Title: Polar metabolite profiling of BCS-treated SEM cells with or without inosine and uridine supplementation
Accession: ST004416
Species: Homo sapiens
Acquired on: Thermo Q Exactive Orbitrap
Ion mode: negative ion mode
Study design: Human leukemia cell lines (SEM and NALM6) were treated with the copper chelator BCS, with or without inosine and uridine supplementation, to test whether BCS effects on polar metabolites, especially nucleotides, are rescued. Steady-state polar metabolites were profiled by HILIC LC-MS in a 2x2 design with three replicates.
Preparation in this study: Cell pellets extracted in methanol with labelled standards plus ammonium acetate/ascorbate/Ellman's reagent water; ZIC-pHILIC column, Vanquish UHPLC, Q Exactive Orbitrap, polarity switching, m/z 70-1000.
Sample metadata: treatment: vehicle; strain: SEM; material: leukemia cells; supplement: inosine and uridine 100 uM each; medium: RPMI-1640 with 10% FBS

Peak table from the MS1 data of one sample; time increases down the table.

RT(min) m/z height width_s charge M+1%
15.10 215.014 2.0e4 7 - -
15.12 412.955 1.6e6 24 1 17
15.12 112.989 2.1e5 6 - -
15.12 322.980 1.5e5 35 1 14
15.12 410.931 1.2e5 27 - -
15.12 510.886 6.7e4 23 - -
15.12 454.923 3.7e4 15 - -
15.12 363.997 2.5e4 58 - -
15.14 822.930 5.5e4 16 1 34
15.14 138.943 3.7e4 46 - -
15.14 411.177 3.4e4 18 - -
15.14 410.731 2.9e4 7 - -
15.14 269.131 2.4e4 28 - -
15.14 159.104 2.3e4 12 - -
15.14 175.087 2.2e4 13 - -
15.14 260.929 2.2e4 10 - -
15.14 395.175 2.0e4 10 - -
15.14 456.940 1.9e4 8 - -
15.16 336.869 2.9e4 51 - -
15.16 225.005 2.9e4 28 - -
15.16 333.010 2.8e4 32 - -
15.16 410.744 2.5e4 7 - -
15.16 147.028 1.9e4 7 - -
15.18 394.986 6.1e4 6 - -
15.18 199.098 2.0e4 16 - -
15.20 533.059 4.6e4 13 - -
15.20 504.930 2.6e4 7 - -
15.20 336.328 2.3e4 25 - -
15.20 145.985 2.1e4 19 - -
15.22 228.999 1.2e5 15 - -
15.22 170.996 3.5e4 41 - -
15.22 398.967 3.0e4 10 - -
15.22 410.738 2.8e4 8 - -
15.22 170.981 2.5e4 33 - -
15.22 189.041 2.1e4 19 - -
15.24 268.046 7.9e4 18 - -
15.24 275.979 3.6e4 25 - -
15.24 156.956 2.8e4 24 - -
15.24 341.109 2.4e4 16 - -
15.24 118.024 1.8e4 17 - -
15.26 131.073 3.0e4 33 - -
15.26 183.001 2.5e4 18 - -
15.26 182.995 2.2e4 7 - -
15.26 277.056 2.0e4 25 - -
15.28 239.141 3.3e4 39 - -
15.28 174.938 3.0e4 39 - -
15.28 188.983 2.8e4 53 - -
15.28 134.917 2.8e4 87 - -
15.28 355.042 2.7e4 12 - -
15.28 360.888 2.2e4 23 - -
15.30 94.984 2.9e4 10 - -
15.30 317.015 2.5e4 23 - -
15.30 123.030 2.2e4 11 - -
15.30 177.093 1.9e4 8 - -
15.32 112.990 2.3e5 13 - -
15.32 335.008 1.9e5 25 1 12
15.32 282.993 4.4e4 79 - -
15.32 389.986 3.1e4 23 - -
15.32 174.014 2.4e4 39 - -
15.32 192.031 2.1e4 10 - -
15.32 169.088 1.9e4 10 - -
15.34 271.987 1.2e5 16 - -
15.34 184.992 4.7e4 22 - -
15.34 98.743 2.2e4 215 - -
15.34 263.475 1.9e4 7 - -
15.37 219.042 3.0e4 32 - -
15.37 130.052 2.9e4 19 - -
15.37 371.975 2.8e4 30 - -
15.37 121.001 2.4e4 40 - -
15.37 175.088 2.1e4 13 - -
15.37 154.089 2.1e4 8 - -
15.37 169.027 2.0e4 7 - -
15.39 138.003 7.7e4 29 - -
15.39 124.005 3.7e4 83 - -
15.39 310.878 2.5e4 21 - -
15.39 260.929 2.5e4 18 - -
15.39 240.871 2.5e4 21 - -
15.39 135.058 2.2e4 12 - -
15.39 259.046 2.2e4 8 - -
15.41 237.004 3.9e4 21 - -
15.41 494.861 3.3e4 21 - -
15.41 94.984 3.1e4 11 - -
15.41 168.083 2.8e4 34 - -
15.41 197.998 2.6e4 34 - -
15.41 586.993 2.6e4 66 - -
15.41 156.003 2.4e4 12 - -
15.41 394.756 2.1e4 13 - -
15.41 213.187 2.0e4 15 - -
15.43 277.943 1.8e5 125 - -
15.43 485.134 2.3e4 6 - -
15.43 395.173 2.3e4 11 - -
15.43 261.025 2.0e4 12 - -
15.43 193.015 1.9e4 6 - -
15.45 444.948 3.2e5 24 1 18
15.45 389.047 4.1e4 16 - -
15.45 269.212 2.9e4 27 - -
15.45 188.021 1.8e4 11 - -
15.47 141.003 1.2e5 18 - -
15.47 444.965 6.8e4 17 - -
15.47 365.994 5.3e4 33 - -
15.47 790.941 5.1e4 41 - -
15.47 279.939 2.4e4 19 - -
15.47 549.932 2.2e4 24 - -
15.47 201.078 2.1e4 8 - -
15.49 245.954 9.8e4 24 - -
15.49 241.036 3.8e4 68 - -
15.49 196.904 3.7e4 85 - -
15.49 328.031 3.1e4 23 - -
15.49 258.008 2.3e4 22 - -
15.49 166.045 2.2e4 8 - -
15.51 112.989 2.3e5 6 - -
15.51 314.006 3.0e4 19 - -
15.51 185.010 2.5e4 38 - -
15.51 468.959 2.4e4 24 - -
15.51 216.052 2.2e4 21 - -
15.51 233.031 2.1e4 15 - -
15.53 211.019 2.5e4 12 - -
15.53 182.994 2.3e4 10 - -
15.53 165.998 2.2e4 15 - -
15.55 394.938 7.1e4 29 - -
15.55 175.017 4.3e4 12 - -
15.55 350.861 3.7e4 36 - -
15.55 408.003 3.3e4 17 - -
15.55 260.918 3.1e4 11 - -
15.55 365.009 2.7e4 38 - -
15.55 275.041 2.4e4 18 - -
15.57 372.971 1.2e5 62 - -
15.57 780.965 5.2e4 32 1 62
15.57 247.987 4.2e4 38 - -
15.57 352.014 3.1e4 12 - -
15.57 111.030 2.4e4 24 - -
15.57 183.001 2.3e4 40 - -
15.57 391.982 2.3e4 16 - -
15.57 127.041 2.3e4 19 - -
15.59 116.008 2.0e4 8 - -
15.61 112.989 2.3e5 6 - -
15.61 359.026 6.0e4 22 - -
15.61 197.997 2.9e4 12 - -
15.61 170.834 2.2e4 10 - -
15.61 139.011 2.1e4 8 - -
15.61 158.128 1.8e4 8 - -
15.63 779.962 1.6e5 29 - -
15.63 570.998 1.1e5 57 1 30
15.63 265.148 5.4e4 69 - -
15.63 550.919 2.9e4 89 - -
15.63 293.997 2.5e4 34 - -
15.63 217.977 2.3e4 10 - -
15.63 250.145 2.1e4 11 - -
15.65 389.475 1.9e5 27 1 20
15.65 276.932 3.5e4 174 - -
15.65 392.864 3.4e4 23 - -
15.65 184.962 3.3e4 42 - -
15.65 242.961 3.1e4 61 - -
15.65 224.057 2.4e4 49 - -
15.65 155.011 2.3e4 24 - -
15.65 244.994 2.2e4 8 - -
15.65 126.906 2.2e4 11 - -
15.67 99.009 6.0e5 61 - -
15.67 309.916 4.1e4 92 - -
15.67 407.902 4.0e4 94 - -
15.67 269.212 2.6e4 45 - -
15.67 127.053 2.4e4 13 - -
15.67 309.985 2.3e4 21 - -
15.67 163.016 2.3e4 18 - -
15.67 139.053 2.3e4 6 - -
15.67 171.031 2.1e4 10 - -
15.69 253.002 4.3e4 77 - -
15.69 301.020 3.0e4 15 - -
15.69 499.149 2.8e4 67 - -
15.71 185.970 3.3e4 28 - -
15.71 283.961 2.6e4 17 - -
15.71 501.216 2.5e4 33 - -
15.71 226.182 2.3e4 32 - -
15.71 363.996 2.1e4 7 - -
15.73 112.989 2.2e5 5 - -
15.73 492.864 3.9e4 67 - -
15.73 337.042 3.1e4 47 - -
15.73 83.025 2.7e4 11 - -
15.73 135.047 2.4e4 24 - -
15.73 95.025 2.3e4 10 - -
15.73 127.078 2.1e4 18 - -
15.73 380.863 1.8e4 11 - -
15.75 389.976 5.2e4 21 - -
15.75 217.036 2.9e4 53 - -
15.77 233.031 2.5e4 15 - -
15.77 211.984 2.5e4 27 - -
15.77 279.939 2.4e4 6 - -
15.77 240.871 2.2e4 19 - -
15.79 363.977 2.8e5 24 1 14
15.79 165.032 3.1e4 12 - -
15.79 145.985 2.4e4 17 - -
15.79 175.087 2.1e4 8 - -
15.81 117.021 3.8e5 39 - -
15.81 138.943 2.8e4 19 - -
15.81 371.974 2.7e4 35 - -
15.81 334.998 2.6e4 29 - -
15.81 174.014 2.4e4 36 - -
15.81 426.022 2.3e4 18 - -
15.81 394.757 2.2e4 8 - -
15.81 427.958 2.0e4 8 - -
15.83 96.960 5.8e5 21 - -
15.83 295.885 2.8e4 70 - -
15.83 368.055 2.8e4 67 - -
15.83 607.938 2.5e4 8 - -
15.83 104.036 2.0e4 10 - -
15.83 327.180 1.9e4 7 - -
15.83 200.003 1.8e4 15 - -
15.85 405.031 1.1e5 16 - -
15.85 365.974 3.4e4 34 - -
15.85 314.006 2.7e4 62 - -
15.85 297.883 2.3e4 28 - -
15.85 156.003 2.1e4 22 - -
15.87 175.018 4.6e4 34 - -
15.87 176.934 3.2e4 163 - -
15.87 213.187 3.0e4 16 - -
15.87 398.957 2.6e4 10 - -
15.87 187.062 2.4e4 9 - -
15.87 206.031 2.4e4 101 - -
15.87 353.975 2.0e4 17 - -
15.89 112.990 2.2e5 17 - -
15.89 338.989 2.5e4 26 - -
15.89 207.031 2.4e4 19 - -
15.89 169.989 2.4e4 38 - -
15.89 289.029 1.9e4 15 - -
15.91 220.147 3.3e4 75 - -
15.91 277.056 2.7e4 99 - -
15.91 276.901 2.6e4 16 - -
15.91 135.058 1.9e4 6 - -
15.93 260.873 4.2e4 87 - -
15.93 123.021 2.2e4 19 - -
15.93 329.925 2.0e4 12 - -
15.95 376.861 2.9e4 19 - -
15.95 166.045 2.2e4 21 - -
15.95 116.009 2.1e4 7 - -
15.95 277.144 2.0e4 15 - -
15.97 381.988 3.4e5 23 1 17
15.97 383.047 3.7e4 74 - -
15.97 222.983 2.7e4 94 - -
15.97 337.998 2.4e4 19 - -
15.97 150.003 2.4e4 67 - -
15.97 234.933 2.1e4 10 - -
15.97 408.899 2.0e4 33 - -
15.99 288.975 3.8e4 98 - -
15.99 543.952 2.7e4 19 - -
15.99 175.087 2.1e4 6 - -
16.01 395.000 3.9e4 13 - -
16.01 197.978 3.1e4 68 - -
16.01 197.997 2.5e4 9 - -
16.01 118.024 2.4e4 12 - -
16.01 193.025 2.3e4 34 - -
16.01 178.052 2.2e4 36 - -
16.01 139.010 2.0e4 10 - -
16.01 154.089 2.0e4 10 - -
16.03 484.879 3.1e4 13 - -
16.03 312.894 3.1e4 131 - -
16.03 260.918 2.0e4 33 - -
16.05 336.899 7.2e4 173 - -
16.05 310.878 2.7e4 19 - -
16.05 228.161 2.3e4 12 - -
16.05 226.182 2.0e4 6 - -
16.07 281.249 2.5e4 9 - -
16.07 126.987 2.2e4 49 - -
16.07 532.062 1.9e4 18 - -
16.09 533.059 6.1e4 22 - -
16.09 175.018 4.0e4 18 - -
16.09 142.052 2.4e4 10 - -
16.09 199.026 2.3e4 21 - -
16.09 217.977 1.9e4 23 - -
16.11 96.960 5.7e5 29 - -
16.11 179.036 2.1e4 15 - -
16.11 151.053 2.1e4 60 - -
16.13 233.031 2.5e4 76 - -
16.13 184.026 1.9e4 9 - -
16.13 393.999 1.9e4 7 - -
16.15 261.966 1.2e5 30 - -
16.15 358.881 3.4e4 168 - -
16.15 82.954 2.7e4 34 - -
16.17 398.957 2.6e4 34 - -
16.17 194.953 2.3e4 9 - -
16.17 284.974 2.1e4 21 - -
16.19 388.892 2.5e4 12 - -
16.19 127.053 2.4e4 17 - -
16.19 217.036 2.4e4 13 - -
16.19 334.003 2.3e4 16 - -
16.19 293.997 2.3e4 34 - -
16.19 90.028 2.0e4 16 - -
16.22 197.997 2.6e4 35 - -
16.22 83.025 2.2e4 19 - -
16.22 315.001 2.0e4 11 - -
16.24 175.034 4.2e4 16 - -
16.24 92.027 2.3e4 39 - -
16.24 258.008 2.1e4 22 - -
16.24 188.987 2.0e4 13 - -
16.24 213.187 2.0e4 39 - -
16.24 184.992 2.0e4 15 - -
16.24 391.982 1.8e4 7 - -
16.26 259.921 4.0e4 185 - -
16.26 134.917 2.6e4 79 - -
16.26 142.052 2.3e4 29 - -
16.26 260.929 2.3e4 10 - -
16.28 274.880 2.3e4 23 - -
16.28 501.216 2.3e4 19 - -
16.28 176.943 2.0e4 6 - -
16.30 389.986 3.4e4 65 - -
16.30 174.964 3.3e4 16 - -
16.30 207.013 3.0e4 85 - -
16.30 234.922 2.8e4 19 - -
16.30 339.057 2.5e4 11 - -
16.30 193.025 2.0e4 28 - -
16.30 202.073 1.9e4 6 - -
16.32 369.988 7.7e4 16 - -
16.32 442.962 5.1e4 40 - -
16.32 394.756 2.3e4 15 - -
16.32 240.871 2.0e4 22 - -
16.34 99.009 4.7e5 34 - -
16.34 394.938 5.6e4 28 - -
16.34 211.984 2.6e4 10 - -
16.34 365.009 2.5e4 60 - -
16.34 330.980 2.5e4 83 - -
16.34 188.983 2.3e4 27 - -
16.34 217.977 2.1e4 7 - -
16.34 166.045 2.0e4 29 - -
16.36 329.925 2.4e4 49 - -
16.36 333.019 2.3e4 18 - -
16.36 395.179 2.1e4 19 - -
16.36 388.892 2.0e4 21 - -
16.36 481.977 2.0e4 21 - -
16.36 175.089 1.9e4 9 - -
16.38 194.941 5.7e4 66 - -
16.38 336.869 3.3e4 106 - -
16.38 338.989 3.0e4 22 - -
16.38 337.898 2.9e4 40 - -
16.38 335.902 2.4e4 33 - -
16.38 144.977 2.0e4 22 - -
16.40 406.903 1.5e5 102 - -
16.40 177.093 2.3e4 37 - -
16.40 175.087 2.0e4 27 - -
16.40 188.021 1.9e4 23 - -
16.42 395.000 2.8e4 9 - -
16.42 196.980 2.5e4 35 - -
16.42 77.970 2.0e4 10 - -
16.44 174.938 2.6e4 17 - -
16.46 401.960 2.2e5 16 1 16
16.46 134.962 3.8e4 96 - -
16.46 468.958 2.4e4 16 - -
16.46 125.901 2.3e4 13 - -
16.46 199.135 1.9e4 13 - -
16.46 368.055 1.8e4 15 - -
16.48 328.925 1.4e5 129 - -
16.48 175.018 4.0e4 15 - -
16.48 238.892 3.3e4 89 - -
16.48 430.864 3.0e4 104 - -
16.48 260.918 2.1e4 10 - -
16.50 158.977 6.3e4 21 - -
16.50 236.912 4.9e4 116 - -
16.50 136.941 3.1e4 169 - -
16.50 332.897 2.9e4 72 - -
16.50 484.880 2.3e4 28 - -
16.50 153.993 2.3e4 65 - -
16.50 150.003 2.1e4 35 - -
16.52 425.971 1.3e5 21 - -
16.52 127.078 2.4e4 40 - -
16.52 170.981 2.0e4 20 - -
16.52 121.001 1.9e4 7 - -
16.54 124.005 2.5e4 10 - -
16.54 202.073 2.4e4 13 - -
16.54 297.917 2.2e4 55 - -
16.54 139.011 2.1e4 12 - -
16.54 403.955 1.8e4 16 - -
16.56 399.021 3.4e4 24 - -
16.58 112.990 1.9e5 13 - -
16.58 250.948 1.1e5 151 - -
16.58 314.886 8.2e4 90 - -
16.58 283.961 4.3e4 37 - -
16.58 363.996 2.5e4 84 - -
16.58 250.145 2.2e4 18 - -
16.60 126.987 2.4e4 26 - -
16.62 124.005 3.9e4 9 - -
16.62 400.852 2.0e4 12 - -
16.62 408.899 1.9e4 18 - -
16.66 292.891 4.8e4 63 - -
16.66 394.986 4.3e4 7 - -
16.66 175.018 3.8e4 26 - -
16.66 83.025 2.5e4 20 - -
16.68 74.994 5.2e4 156 - -
16.68 414.845 3.4e4 22 - -
16.68 420.855 2.2e4 22 - -
16.68 234.933 2.1e4 35 - -
16.68 169.088 2.0e4 9 - -
16.68 357.010 2.0e4 21 - -
16.68 269.249 1.8e4 17 - -
16.70 254.919 6.5e4 109 - -
16.70 210.932 5.8e4 51 - -
16.70 286.912 5.4e4 60 - -
16.70 175.034 3.4e4 17 - -
16.70 288.909 3.1e4 52 - -
16.70 169.989 1.9e4 20 - -
16.70 243.180 1.8e4 11 - -
16.72 111.010 3.7e5 29 - -
16.72 92.027 2.6e4 10 - -
